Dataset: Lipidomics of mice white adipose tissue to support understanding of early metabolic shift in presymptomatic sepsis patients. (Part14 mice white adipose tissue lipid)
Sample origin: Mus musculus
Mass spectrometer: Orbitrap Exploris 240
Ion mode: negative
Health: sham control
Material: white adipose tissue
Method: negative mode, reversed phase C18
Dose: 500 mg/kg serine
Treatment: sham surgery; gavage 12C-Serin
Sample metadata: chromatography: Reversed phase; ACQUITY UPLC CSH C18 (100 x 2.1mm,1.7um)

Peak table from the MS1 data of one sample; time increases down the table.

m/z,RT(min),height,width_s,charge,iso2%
857.116,4.78,2.1e5,5,-,-
986.113,4.78,1.5e5,6,-,-
937.092,4.78,1.3e5,8,-,-
947.063,4.78,9.7e4,5,-,-
388.873,4.78,7.3e4,9,-,-
917.167,4.79,2.6e5,6,1,52
954.094,4.79,2.5e5,6,1,-
297.047,4.79,2.4e5,5,-,-
847.087,4.79,2.1e5,5,1,87
970.100,4.79,2.1e5,6,1,87
900.119,4.79,2.0e5,6,-,-
846.164,4.79,1.8e5,3,-,-
915.190,4.79,1.7e5,6,-,-
923.142,4.79,1.7e5,6,1,84
456.862,4.79,1.5e5,6,-,-
890.041,4.79,1.4e5,9,-,-
911.068,4.79,1.2e5,6,-,-
265.148,4.79,1.1e5,6,-,-
837.174,4.79,1.0e5,7,-,-
427.858,4.79,7.4e4,7,-,-
889.049,4.81,4.8e5,7,-,-
871.183,4.81,3.9e5,5,1,-
828.195,4.81,2.2e5,4,-,-
847.162,4.81,1.9e5,7,1,73
889.172,4.81,1.6e5,4,-,-
919.089,4.81,1.3e5,5,1,-
985.113,4.81,1.2e5,7,-,-
461.116,4.81,8.0e4,8,-,-
962.071,4.82,2.0e5,7,1,-
838.175,4.82,1.8e5,4,1,-
905.061,4.83,4.7e5,7,1,-
880.060,4.83,3.8e5,7,1,-
924.025,4.83,3.1e5,8,-,-
952.096,4.83,2.6e5,7,-,-
909.062,4.83,2.4e5,7,1,-
928.062,4.83,1.9e5,8,1,53
845.165,4.83,1.7e5,6,-,-
960.071,4.84,2.2e5,8,-,-
938.090,4.84,1.1e5,3,-,-
433.871,4.84,9.3e4,28,-,-
